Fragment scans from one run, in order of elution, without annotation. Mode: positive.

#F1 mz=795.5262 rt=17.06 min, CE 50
{84.0808, 91%}; {110.0708, 100%}; {137.0144, 45%}; {487.4485, 50%}

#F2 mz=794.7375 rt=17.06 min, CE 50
{110.0708, 100%}; {178.1623, 53%}; {541.2588, 59%}

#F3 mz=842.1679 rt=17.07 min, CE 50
{408.1945, 48%}; {428.2586, 38%}; {458.2509, 39%}; {466.2774, 40%}; {467.1886, 44%}; {536.2803, 45%}; {553.3089, 48%}; {654.3621, 100%}; {655.3598, 60%}; {693.3831, 93%}; {750.4434, 49%}; {767.4392, 95%}; {768.4542, 51%}; {780.4459, 40%}; {839.9621, 46%}

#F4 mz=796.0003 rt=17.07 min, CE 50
{687.0358, 100%}

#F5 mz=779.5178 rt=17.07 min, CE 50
{401.7146, 100%}; {500.0463, 99%}

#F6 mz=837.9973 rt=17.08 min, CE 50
{110.0718, 100%}; {120.0810, 42%}; {250.3009, 32%}; {653.2221, 33%}; {718.7971, 37%}

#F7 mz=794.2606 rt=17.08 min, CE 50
{84.0808, 63%}; {86.0964, 55%}; {110.0713, 100%}; {182.8534, 41%}; {475.3937, 42%}

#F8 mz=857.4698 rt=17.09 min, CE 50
{853.0105, 100%}

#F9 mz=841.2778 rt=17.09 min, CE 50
{400.1621, 24%}; {412.2231, 22%}; {466.2805, 26%}; {467.1839, 44%}; {553.3098, 48%}; {554.2867, 29%}; {636.8455, 21%}; {637.3187, 27%}; {654.3553, 100%}; {655.3635, 29%}; {656.3683, 24%}; {670.3684, 21%}; {693.3865, 30%}; {749.4469, 22%}; {767.4418, 96%}; {768.4442, 40%}; {772.4243, 31%}; {820.4827, 31%}

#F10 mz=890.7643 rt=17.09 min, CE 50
{441.1982, 29%}; {466.2769, 34%}; {467.1896, 27%}; {524.2463, 31%}; {538.2246, 24%}; {553.3077, 48%}; {637.3294, 30%}; {654.3569, 100%}; {655.3627, 32%}; {749.4421, 41%}; {767.4394, 100%}; {768.4470, 33%}; {772.4267, 29%}; {772.9264, 28%}; {813.4202, 28%}; {820.4879, 37%}; {821.4808, 24%}; {866.5087, 37%}

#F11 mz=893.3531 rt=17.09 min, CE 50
{448.2785, 38%}; {524.2430, 42%}; {636.8470, 43%}; {637.3373, 41%}; {654.3638, 100%}; {749.4416, 68%}; {767.4438, 90%}; {768.4298, 74%}; {822.4256, 53%}; {866.5312, 45%}

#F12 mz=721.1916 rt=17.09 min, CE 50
{721.1050, 86%}; {721.2919, 76%}; {721.4390, 100%}; {735.9429, 66%}; {862.5647, 67%}; {1064.2767, 71%}

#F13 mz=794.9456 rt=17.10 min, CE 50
{1082.0955, 89%}; {1675.2998, 97%}; {1883.0946, 100%}

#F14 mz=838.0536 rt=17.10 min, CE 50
{110.0717, 100%}; {120.0805, 52%}; {210.2467, 30%}; {384.0974, 33%}

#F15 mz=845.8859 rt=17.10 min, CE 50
{566.5070, 84%}; {654.3702, 100%}

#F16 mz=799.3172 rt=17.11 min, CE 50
{467.1841, 44%}; {553.3060, 69%}; {588.3231, 37%}; {637.3316, 61%}; {654.3623, 91%}; {655.3699, 43%}; {749.4372, 71%}; {756.2107, 45%}; {767.4442, 100%}; {768.4555, 57%}; {772.4197, 52%}

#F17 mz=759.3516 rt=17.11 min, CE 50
{654.3517, 100%}

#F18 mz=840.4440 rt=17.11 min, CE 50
{467.2743, 34%}; {514.2980, 34%}; {538.2288, 34%}; {553.3154, 52%}; {654.3585, 59%}; {767.4427, 100%}; {820.4903, 49%}; {822.4026, 32%}

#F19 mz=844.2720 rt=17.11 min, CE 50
{422.9431, 51%}; {451.5413, 45%}; {500.2733, 46%}; {637.3458, 49%}; {693.3965, 49%}; {767.4461, 100%}; {792.4313, 59%}; {820.4681, 52%}

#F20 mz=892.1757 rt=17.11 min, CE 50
{654.3596, 100%}; {759.1152, 62%}; {767.4509, 80%}; {768.4424, 62%}; {820.4896, 78%}; {885.4769, 77%}

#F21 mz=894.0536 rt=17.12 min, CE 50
{546.9766, 68%}; {654.3611, 100%}

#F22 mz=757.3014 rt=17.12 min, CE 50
{467.1874, 49%}; {553.3112, 30%}; {592.3162, 27%}; {622.5427, 24%}; {636.8491, 28%}; {654.3585, 100%}; {693.3917, 26%}; {693.8848, 30%}

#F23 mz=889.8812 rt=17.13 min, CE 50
{422.1787, 30%}; {441.1885, 32%}; {582.2938, 33%}; {637.3286, 35%}; {654.3621, 100%}; {767.4412, 80%}; {772.4178, 43%}; {798.4691, 34%}; {866.5048, 62%}

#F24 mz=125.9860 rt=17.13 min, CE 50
{40.4152, 47%}; {42.6010, 68%}; {51.2297, 54%}; {53.8853, 54%}; {63.7947, 55%}; {64.8108, 63%}; {84.9599, 62%}; {85.2227, 57%}; {108.0442, 100%}

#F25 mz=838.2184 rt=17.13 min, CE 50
{94.9467, 35%}; {106.0729, 28%}; {110.0715, 100%}; {129.1029, 34%}; {137.1078, 35%}; {251.0387, 33%}; {337.1520, 40%}; {408.4962, 32%}; {442.4449, 29%}; {449.4667, 30%}

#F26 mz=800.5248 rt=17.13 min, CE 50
{800.5277, 100%}; {840.7185, 93%}

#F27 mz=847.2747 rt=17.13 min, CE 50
{406.9259, 98%}; {505.0680, 100%}

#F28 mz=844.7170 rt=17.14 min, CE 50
{467.1869, 39%}; {654.3517, 100%}; {656.3632, 57%}; {767.4425, 69%}; {814.4467, 44%}

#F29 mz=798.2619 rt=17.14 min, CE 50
{483.8568, 65%}; {572.9524, 56%}; {654.3602, 100%}; {798.2718, 87%}

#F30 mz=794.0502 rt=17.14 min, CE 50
{110.0710, 100%}; {151.8177, 45%}; {333.8660, 48%}; {435.3473, 48%}

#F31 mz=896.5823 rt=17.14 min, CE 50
{527.7919, 70%}; {654.3510, 98%}; {844.7318, 100%}

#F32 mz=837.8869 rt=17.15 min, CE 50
{89.0581, 30%}; {110.0711, 100%}; {236.8859, 30%}; {389.1942, 34%}

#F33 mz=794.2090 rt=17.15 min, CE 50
{448.5410, 55%}; {450.4268, 59%}; {492.5249, 60%}; {505.4426, 69%}; {513.5747, 62%}; {521.3287, 59%}; {530.8038, 58%}; {618.2777, 60%}; {653.5923, 74%}; {660.1686, 65%}; {676.0889, 60%}; {683.3121, 67%}; {728.9907, 61%}; {745.3368, 100%}; {747.4548, 69%}; {777.0701, 83%}

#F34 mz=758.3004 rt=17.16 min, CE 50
{654.3636, 74%}; {758.3102, 100%}

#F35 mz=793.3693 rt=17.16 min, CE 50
{97.1161, 64%}; {99.0669, 69%}; {110.0716, 100%}; {210.1550, 64%}

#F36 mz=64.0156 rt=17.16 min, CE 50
{42.9358, 96%}; {50.8058, 100%}

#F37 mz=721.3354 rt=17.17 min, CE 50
{627.5864, 100%}; {687.3053, 98%}

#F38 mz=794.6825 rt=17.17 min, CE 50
{84.0806, 68%}; {94.5369, 50%}; {96.8390, 48%}; {110.0714, 100%}; {119.1712, 56%}; {119.2218, 48%}; {120.4846, 50%}; {167.3930, 52%}; {177.4829, 50%}; {221.3915, 50%}; {228.4314, 67%}; {498.7459, 50%}

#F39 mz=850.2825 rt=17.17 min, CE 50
{474.2578, 86%}; {562.7642, 88%}; {594.8890, 92%}; {599.3279, 73%}; {767.4505, 88%}; {769.4454, 86%}; {772.4203, 100%}

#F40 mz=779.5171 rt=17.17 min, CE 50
{501.7275, 100%}

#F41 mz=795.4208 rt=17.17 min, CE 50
{84.0814, 62%}; {110.0712, 100%}; {120.0808, 45%}; {203.9409, 42%}; {353.7399, 49%}; {779.7776, 59%}

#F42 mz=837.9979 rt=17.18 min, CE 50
{110.0713, 100%}; {120.0806, 49%}; {129.1022, 49%}; {153.8399, 45%}; {156.0537, 45%}; {345.9104, 52%}; {454.4467, 46%}; {502.9692, 42%}; {519.1996, 47%}

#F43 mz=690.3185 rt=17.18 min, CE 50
{84.0806, 32%}; {110.0714, 100%}; {120.0805, 48%}; {176.9534, 30%}; {267.8513, 29%}; {306.2154, 30%}; {374.4120, 36%}

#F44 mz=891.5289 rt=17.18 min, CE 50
{467.1879, 41%}; {524.2489, 44%}; {537.2593, 24%}; {538.2220, 24%}; {553.3051, 48%}; {554.2786, 22%}; {637.3405, 33%}; {654.3595, 100%}; {655.3616, 42%}; {676.3844, 25%}; {742.3943, 33%}; {767.4427, 79%}; {773.4292, 28%}; {836.4415, 30%}; {841.4395, 32%}; {866.5056, 50%}; {867.5140, 38%}

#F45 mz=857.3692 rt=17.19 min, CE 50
{484.5102, 90%}; {541.2357, 100%}; {547.7887, 86%}; {572.4206, 90%}; {716.0966, 95%}

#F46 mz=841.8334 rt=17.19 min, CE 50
{400.1615, 25%}; {453.2129, 32%}; {466.2787, 25%}; {467.1885, 33%}; {476.2616, 26%}; {524.2505, 25%}; {536.2905, 28%}; {538.2233, 32%}; {553.3092, 43%}; {654.3577, 100%}; {655.3641, 55%}; {656.3629, 26%}; {749.4420, 47%}; {767.4410, 92%}; {768.4441, 41%}; {772.4261, 25%}; {813.4256, 26%}; {820.4709, 32%}

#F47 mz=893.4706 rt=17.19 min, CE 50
{467.1870, 39%}; {544.6788, 30%}; {553.3080, 33%}; {654.3582, 100%}; {749.4327, 61%}; {767.4421, 78%}; {768.4526, 37%}; {866.4921, 42%}; {888.1147, 42%}

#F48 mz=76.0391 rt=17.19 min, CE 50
{45.1015, 56%}; {49.8157, 61%}; {57.2380, 60%}; {59.1860, 58%}; {60.3372, 54%}; {76.0394, 100%}

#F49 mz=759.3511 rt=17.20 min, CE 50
{527.7960, 94%}; {654.3475, 99%}; {680.2380, 100%}

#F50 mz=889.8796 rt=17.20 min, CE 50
{445.2048, 34%}; {546.2645, 40%}; {560.9176, 34%}; {654.3580, 100%}; {708.3637, 37%}; {749.4384, 47%}; {767.4465, 95%}; {768.4365, 50%}; {875.0430, 48%}

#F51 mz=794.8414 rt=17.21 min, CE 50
{88.9506, 79%}; {129.1021, 100%}; {188.8133, 82%}; {528.0143, 90%}; {574.5875, 85%}

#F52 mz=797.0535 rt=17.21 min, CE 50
{467.1883, 38%}; {484.2878, 24%}; {524.2472, 25%}; {527.7993, 25%}; {538.2249, 41%}; {553.3102, 61%}; {612.3898, 24%}; {637.3341, 30%}; {654.3589, 100%}; {655.3644, 52%}; {656.3701, 35%}; {749.4429, 39%}; {767.4365, 100%}; {768.4459, 53%}; {772.4281, 32%}; {772.9214, 23%}; {775.4181, 28%}; {791.4182, 28%}

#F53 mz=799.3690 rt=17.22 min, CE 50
{441.2039, 37%}; {467.1858, 45%}; {524.2497, 40%}; {654.3566, 90%}; {693.3879, 100%}; {737.4050, 48%}; {767.4396, 99%}

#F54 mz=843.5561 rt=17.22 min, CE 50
{405.2234, 29%}; {467.1900, 34%}; {510.2386, 25%}; {524.2467, 25%}; {553.3126, 42%}; {554.2972, 26%}; {599.3317, 33%}; {654.3608, 88%}; {655.3652, 37%}; {749.4399, 37%}; {767.4485, 100%}; {768.4436, 50%}; {772.9344, 33%}; {773.4301, 28%}; {837.4356, 34%}

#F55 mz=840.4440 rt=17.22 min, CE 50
{400.1619, 31%}; {467.1909, 42%}; {524.2510, 52%}; {546.2637, 34%}; {566.2970, 37%}; {637.3062, 29%}; {654.3600, 76%}; {656.3645, 33%}; {729.3948, 35%}; {767.4436, 100%}; {772.4184, 34%}; {820.4907, 37%}; {825.4728, 37%}

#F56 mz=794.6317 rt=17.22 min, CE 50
{110.0716, 100%}; {120.0812, 51%}; {134.3547, 52%}; {216.5619, 53%}; {228.4290, 70%}; {272.7218, 51%}

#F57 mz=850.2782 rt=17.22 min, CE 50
{481.3645, 71%}; {654.3552, 100%}; {828.4509, 90%}; {831.4662, 90%}

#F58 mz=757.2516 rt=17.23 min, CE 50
{438.2397, 24%}; {467.1900, 50%}; {484.2937, 25%}; {518.2706, 26%}; {524.2462, 26%}; {538.2213, 29%}; {546.2641, 27%}; {553.3032, 40%}; {593.3246, 35%}; {619.3245, 27%}; {636.8425, 48%}; {637.3157, 26%}; {654.3621, 100%}; {655.3632, 33%}; {693.3879, 59%}; {714.3676, 30%}; {749.4484, 37%}

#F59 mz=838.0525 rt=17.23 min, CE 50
{110.0711, 100%}; {129.1021, 52%}; {136.1109, 43%}; {414.3750, 43%}; {648.3121, 43%}; {760.3781, 49%}

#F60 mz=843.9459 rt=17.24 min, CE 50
{400.1612, 36%}; {428.1790, 27%}; {448.7621, 31%}; {553.3060, 38%}; {582.3060, 33%}; {654.3608, 100%}; {656.3813, 36%}; {667.3541, 31%}; {749.4363, 33%}; {767.4459, 88%}; {768.4467, 45%}; {772.4264, 38%}; {841.4504, 44%}

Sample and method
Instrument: Thermo Orbitrap Exploris 240
This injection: run type: pooled QC; material: Red blood cells; chromatography: HILIC; Atlantis Premier BEH Z-HILIC (100 x 2.1mm, 1.7um)
Data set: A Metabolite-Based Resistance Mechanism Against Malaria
